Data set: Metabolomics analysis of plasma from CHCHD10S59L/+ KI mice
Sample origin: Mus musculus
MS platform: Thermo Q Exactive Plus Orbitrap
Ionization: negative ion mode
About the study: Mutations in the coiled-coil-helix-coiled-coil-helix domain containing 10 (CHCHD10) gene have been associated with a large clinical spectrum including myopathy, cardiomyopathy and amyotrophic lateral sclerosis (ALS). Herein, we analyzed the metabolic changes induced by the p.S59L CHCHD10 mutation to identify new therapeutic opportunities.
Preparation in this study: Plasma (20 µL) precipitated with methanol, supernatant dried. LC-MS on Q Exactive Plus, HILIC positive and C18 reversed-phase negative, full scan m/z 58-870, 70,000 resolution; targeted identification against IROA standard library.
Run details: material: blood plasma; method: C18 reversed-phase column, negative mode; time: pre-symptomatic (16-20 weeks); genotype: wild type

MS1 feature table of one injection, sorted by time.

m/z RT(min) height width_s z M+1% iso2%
169.086 10.08 1.5e5 4 - - -
343.177 10.08 1.4e5 3 - - -
275.151 10.09 4.9e5 6 1 22 -
417.261 10.09 1.4e5 10 - - -
343.138 10.09 1.1e5 5 - - -
385.235 10.09 3.5e5 11 1 29 -
331.140 10.10 1.1e5 4 - - -
101.023 10.10 3.7e5 136 - - -
113.023 10.10 3.0e5 195 - - -
371.901 10.10 1.6e5 48 - - -
267.086 10.10 1.2e5 4 - - -
285.135 10.11 7.4e5 3 1 16 -
245.103 10.11 4.9e5 4 - - -
307.117 10.11 1.4e5 4 - - -
441.170 10.11 1.3e5 3 1 38 -
153.018 10.12 2.2e5 3 - - -
259.119 10.13 3.3e5 5 1 14 -
325.214 10.13 2.9e5 3 1 16 -
157.012 10.13 2.3e5 1 - - -
286.167 10.13 1.8e5 4 - - -
279.122 10.13 1.1e5 3 - - -
257.140 10.13 6.0e5 4 1 15 -
229.108 10.13 4.4e5 3 1 10 -
259.155 10.14 1.5e5 4 - - -
117.918 10.14 6.1e5 3 - - -
270.172 10.14 3.4e5 4 1 22 -
235.020 10.15 1.4e5 25 - - -
118.926 10.15 3.5e5 3 - - -
185.081 10.15 2.5e5 7 - - -
253.070 10.15 2.2e5 3 - - -
146.960 10.16 4.8e5 1 - - -
428.227 10.17 2.1e5 4 1 18 -
153.018 10.17 1.8e5 3 - - -
357.204 10.17 1.4e5 9 - - -
331.177 10.17 1.2e5 8 - - -
221.058 10.18 2.6e5 4 - - -
255.124 10.18 3.3e5 4 1 18 -
117.918 10.19 5.8e5 4 - - -
193.050 10.19 1.1e5 11 - - -
311.151 10.20 1.8e5 4 - - -
325.214 10.20 2.9e5 3 1 24 -
263.091 10.20 1.6e5 3 - - -
291.122 10.21 5.7e5 4 - - -
146.960 10.21 5.6e5 10 - - -
316.213 10.21 1.8e5 4 - - -
245.140 10.22 5.8e5 4 1 15 -
239.090 10.23 1.8e5 3 - - -
359.110 10.23 1.6e5 4 - - -
259.155 10.23 2.5e5 4 - - -
211.134 10.23 1.1e5 7 - - -
118.926 10.23 3.6e5 2 - - -
444.218 10.23 3.2e5 4 1 31 -
285.135 10.24 5.3e5 4 1 23 -
414.097 10.24 1.5e5 4 - - -
307.117 10.24 1.4e5 3 - - -
114.989 10.25 1.3e5 34 - - -
227.129 10.26 4.6e5 4 1 17 -
247.065 10.26 1.8e5 5 - - -
119.034 10.27 5.3e5 6 - - -
118.926 10.27 4.0e5 18 - - -
313.178 10.27 1.8e5 9 - - -
99.008 10.27 1.1e5 30 - - -
114.933 10.28 6.8e5 9 - - -
295.117 10.28 3.2e5 4 1 18 -
281.054 10.28 1.8e5 4 - - -
430.108 10.28 1.6e5 3 - - -
248.127 10.28 1.5e5 3 - - -
441.170 10.28 4.5e5 3 1 27 -
353.054 10.28 4.2e5 3 - - -
345.196 10.28 3.5e5 3 1 26 30
309.219 10.28 1.7e5 3 - - -
228.124 10.28 1.5e5 9 - - -
356.103 10.28 1.4e5 3 - - -
423.212 10.28 1.3e5 3 - - -
332.057 10.28 1.3e5 4 - - -
284.104 10.28 1.2e5 3 - - -
372.214 10.28 1.1e5 3 - - -
139.112 10.29 4.8e5 4 1 9 -
362.120 10.29 3.6e5 3 1 22 -
425.217 10.29 1.9e5 3 1 23 -
239.069 10.29 1.8e5 3 - - -
215.129 10.29 1.2e5 4 - - -
285.066 10.29 6.8e5 4 1 14 -
183.102 10.29 6.8e5 4 1 9 -
359.071 10.29 5.4e5 4 - - -
256.156 10.29 3.6e5 50 - - -
346.036 10.29 1.8e5 4 - - -
421.041 10.29 1.7e5 4 - - -
447.198 10.29 1.5e5 3 - - -
427.058 10.30 2.3e5 5 - - -
326.071 10.30 1.6e5 3 - - -
489.029 10.30 1.1e5 3 - - -
117.918 10.30 6.4e5 4 - - -
323.021 10.30 1.9e5 3 - - -
232.127 10.30 1.5e5 8 - - -
301.039 10.30 1.1e5 3 - - -
162.048 10.31 1.1e5 17 - - -
299.112 10.31 1.8e5 6 - - -
258.171 10.31 1.7e5 6 1 18 -
371.256 10.32 2.5e5 3 1 20 -
218.982 10.33 1.2e5 62 - - -
117.918 10.34 6.2e5 7 - - -
173.118 10.34 5.7e5 3 1 13 -
291.122 10.34 6.0e5 4 1 17 -
146.960 10.34 5.0e5 3 - - -
329.161 10.34 1.5e5 10 - - -
381.193 10.34 1.5e5 5 - - -
253.145 10.35 2.8e5 4 1 20 -
333.008 10.35 1.4e5 7 1 33 -
359.110 10.35 1.3e5 4 - - -
257.140 10.36 3.9e5 5 1 16 -
271.156 10.36 2.9e5 7 1 16 -
389.183 10.37 2.2e5 9 - - -
166.087 10.37 1.7e5 3 - - -
257.103 10.37 1.1e5 6 - - -
225.124 10.37 5.6e5 3 1 11 -
157.086 10.37 2.2e5 3 - - -
119.034 10.38 4.8e5 3 - - -
361.100 10.38 2.8e5 3 1 20 -
293.112 10.38 2.1e5 3 - - -
146.960 10.38 5.5e5 2 - - -
357.240 10.39 1.6e5 4 - - -
119.034 10.39 5.2e5 3 - - -
428.112 10.39 4.2e5 3 1 22 32
385.224 10.39 1.2e5 12 - - -
169.086 10.40 1.8e5 4 - - -
253.106 10.41 1.8e5 3 - - -
114.933 10.42 6.2e5 2 - - -
273.135 10.42 7.1e5 4 1 13 -
295.117 10.42 1.8e5 5 1 18 -
287.151 10.42 1.1e5 3 - - -
215.092 10.42 1.8e5 9 - - -
207.012 10.43 4.5e5 15 1 14 5
489.199 10.43 1.1e5 3 - - -
242.176 10.43 4.0e5 3 1 14 -
227.129 10.43 2.2e5 5 - - -
141.091 10.43 1.3e5 4 - - -
313.128 10.45 1.8e5 3 - - -
482.084 10.45 1.5e5 4 1 26 -
255.122 10.45 6.9e5 3 - - -
117.918 10.45 6.5e5 3 - - -
259.119 10.45 4.1e5 4 1 15 -
323.109 10.45 2.8e5 3 - - -
241.108 10.45 2.6e5 3 1 20 -
317.092 10.45 1.1e5 4 - - -
200.129 10.46 3.3e5 3 1 13 -
357.193 10.46 1.8e5 4 - - -
173.118 10.47 1.6e5 4 - - -
399.251 10.48 3.6e5 4 1 21 -
211.097 10.48 1.6e5 4 - - -
365.197 10.48 1.1e5 12 1 26 -
299.150 10.48 4.6e5 3 1 22 -
239.048 10.48 1.3e5 3 - - -
146.960 10.49 5.6e5 7 - - -
407.217 10.50 7.3e5 3 1 20 9
119.034 10.50 4.6e5 6 - - -
99.008 10.50 1.2e5 29 - - -
475.205 10.50 1.8e5 3 1 25 -
285.084 10.51 1.3e5 11 - - -
289.166 10.51 2.7e5 3 - - -
330.042 10.52 1.2e5 3 - - -
261.171 10.52 7.6e5 4 1 13 -
146.938 10.52 2.9e5 44 - - -
301.039 10.52 2.4e5 3 - - -
329.159 10.53 1.5e5 4 - - -
146.960 10.54 5.0e5 2 - - -
239.078 10.54 2.0e5 16 - - -
117.918 10.54 6.1e5 3 - - -
325.166 10.54 1.8e5 5 - - -
300.182 10.54 1.3e5 4 - - -
266.989 10.55 2.4e5 3 - - -
119.034 10.55 4.6e5 2 - - -
364.136 10.55 2.9e5 3 1 16 -
360.240 10.55 1.3e5 3 - - -
250.143 10.55 1.2e5 3 - - -
421.188 10.56 2.0e5 3 1 25 -
358.119 10.56 1.2e5 2 - - -
213.113 10.56 6.0e5 4 1 14 -
257.140 10.56 5.6e5 7 - - -
325.127 10.56 1.3e5 5 - - -
235.095 10.57 1.5e5 4 - - -
214.108 10.57 1.3e5 5 - - -
197.118 10.58 1.7e5 6 - - -
117.918 10.58 7.4e5 3 - - -
132.941 10.58 2.5e5 5 - - -
437.228 10.59 7.4e5 3 1 22 -
114.933 10.59 7.4e5 15 - - -
118.926 10.59 4.2e5 14 - - -
441.171 10.59 1.7e5 3 - - -
589.390 10.59 1.2e5 2 - - -
295.117 10.59 1.1e5 3 - - -
386.230 10.60 5.9e5 4 1 19 -
273.135 10.60 4.0e5 4 1 17 -
305.138 10.60 3.9e5 4 1 19 -
503.214 10.60 2.5e5 4 1 31 -
271.156 10.60 2.3e5 4 - - -
614.332 10.60 2.1e5 7 1 34 -
453.192 10.60 1.6e5 3 - - -
373.125 10.60 1.4e5 3 - - -
146.923 10.60 1.1e5 11 - - -
